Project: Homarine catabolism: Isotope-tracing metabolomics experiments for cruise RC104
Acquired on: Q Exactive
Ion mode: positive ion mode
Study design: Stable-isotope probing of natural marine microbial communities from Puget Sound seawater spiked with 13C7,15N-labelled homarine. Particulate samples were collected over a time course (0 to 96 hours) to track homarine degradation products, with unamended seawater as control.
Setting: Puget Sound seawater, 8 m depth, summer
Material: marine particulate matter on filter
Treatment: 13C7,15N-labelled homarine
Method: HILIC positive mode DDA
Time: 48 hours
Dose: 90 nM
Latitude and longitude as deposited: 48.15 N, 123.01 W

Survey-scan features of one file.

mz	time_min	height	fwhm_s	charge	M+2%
252.903	11.49	2.8e4	19	-	-
200.962	11.49	2.7e4	30	-	-
277.953	11.49	2.6e4	30	-	-
250.906	11.49	2.6e4	30	-	-
313.882	11.49	2.2e4	34	-	-
299.909	11.49	2.0e4	19	-	-
315.880	11.49	2.0e4	42	-	-
275.955	11.49	2.0e4	32	-	-
318.053	11.49	1.9e4	14	-	-
289.997	11.49	1.7e4	6	-	-
236.926	11.49	1.2e4	5	-	-
157.938	11.49	9.4e3	6	-	-
186.027	11.51	8.4e4	38	-	-
257.989	11.51	5.2e4	11	1	78
145.001	11.51	2.7e4	27	-	-
99.980	11.51	2.5e4	9	-	-
294.885	11.51	2.2e4	7	-	-
218.960	11.51	1.8e4	15	-	-
288.000	11.51	1.7e4	6	-	-
296.882	11.51	1.7e4	10	-	-
195.078	11.51	1.5e4	12	-	-
262.950	11.51	1.4e4	6	-	-
117.991	11.51	1.2e4	10	-	-
149.040	11.51	1.1e4	12	-	-
240.022	11.53	6.9e4	47	1	55
214.974	11.53	6.7e4	8	-	-
133.080	11.53	4.6e4	19	-	-
164.128	11.53	4.2e4	16	-	-
216.972	11.53	3.1e4	6	-	-
286.976	11.53	2.6e4	8	-	-
242.987	11.53	2.4e4	11	-	-
216.963	11.53	2.4e4	7	-	-
232.940	11.53	2.2e4	10	-	-
280.043	11.53	1.6e4	12	-	-
160.144	11.53	1.6e4	10	-	-
250.111	11.53	1.5e4	15	-	-
234.938	11.53	1.3e4	7	-	-
175.071	11.53	1.3e4	15	-	-
260.953	11.53	1.3e4	9	-	-
207.106	11.53	9.7e3	12	-	-
106.042	11.53	8.9e3	10	-	-
153.090	11.55	6.9e4	7	-	-
117.114	11.55	3.9e4	5	-	-
155.087	11.55	3.2e4	5	-	-
113.071	11.55	1.9e4	21	-	-
178.082	11.55	1.5e4	29	-	-
131.034	11.55	1.4e4	18	-	-
210.055	11.55	1.2e4	7	-	-
188.092	11.55	1.1e4	39	-	-
194.077	11.58	8.9e4	13	-	-
167.068	11.58	8.3e4	179	-	-
83.015	11.58	4.9e4	159	-	-
129.066	11.58	4.0e4	21	-	-
184.045	11.58	3.3e4	10	-	-
321.106	11.58	3.0e4	14	-	-
91.053	11.58	2.6e4	13	-	-
95.546	11.58	2.4e4	57	-	-
235.104	11.58	2.4e4	18	-	-
146.081	11.58	2.2e4	17	-	-
125.107	11.58	1.8e4	46	-	-
158.165	11.58	1.6e4	88	-	-
93.065	11.58	1.5e4	16	-	-
148.004	11.58	1.3e4	11	-	-
196.074	11.58	1.2e4	9	-	-
116.107	11.58	1.2e4	46	-	-
265.074	11.58	1.1e4	15	-	-
99.056	11.58	1.0e4	10	-	-
140.004	11.60	5.0e4	54	-	-
147.076	11.60	4.8e4	5	-	-
132.065	11.60	4.2e4	32	-	-
138.027	11.60	3.2e4	44	-	-
140.067	11.60	3.1e4	40	-	-
398.967	11.60	2.4e4	24	-	-
252.068	11.60	2.3e4	10	-	-
259.008	11.60	1.9e4	28	-	-
142.048	11.60	1.6e4	27	-	-
203.040	11.60	1.4e4	7	-	-
106.038	11.60	1.2e4	63	-	-
298.043	11.60	9.6e3	14	-	-
314.997	11.62	8.4e4	49	1	-
211.043	11.62	8.3e4	21	-	-
303.118	11.62	8.3e4	16	1	-
206.102	11.62	7.9e4	25	-	-
84.012	11.62	5.5e4	59	-	-
437.996	11.62	3.7e4	46	-	-
189.018	11.62	2.8e4	12	-	-
179.054	11.62	2.5e4	48	-	-
168.025	11.62	2.2e4	45	-	-
98.097	11.62	2.1e4	136	-	-
438.997	11.62	1.8e4	41	-	-
163.524	11.62	1.4e4	30	-	-
544.937	11.62	1.1e4	18	-	-
234.069	11.62	1.0e4	11	-	-
153.051	11.62	1.0e4	7	-	-
280.999	11.62	1.0e4	38	-	-
137.056	11.62	9.8e3	54	-	-
133.063	11.62	9.6e3	12	-	-
195.068	11.65	6.0e4	15	-	-
328.977	11.65	4.3e4	172	-	-
226.021	11.65	3.9e4	45	-	-
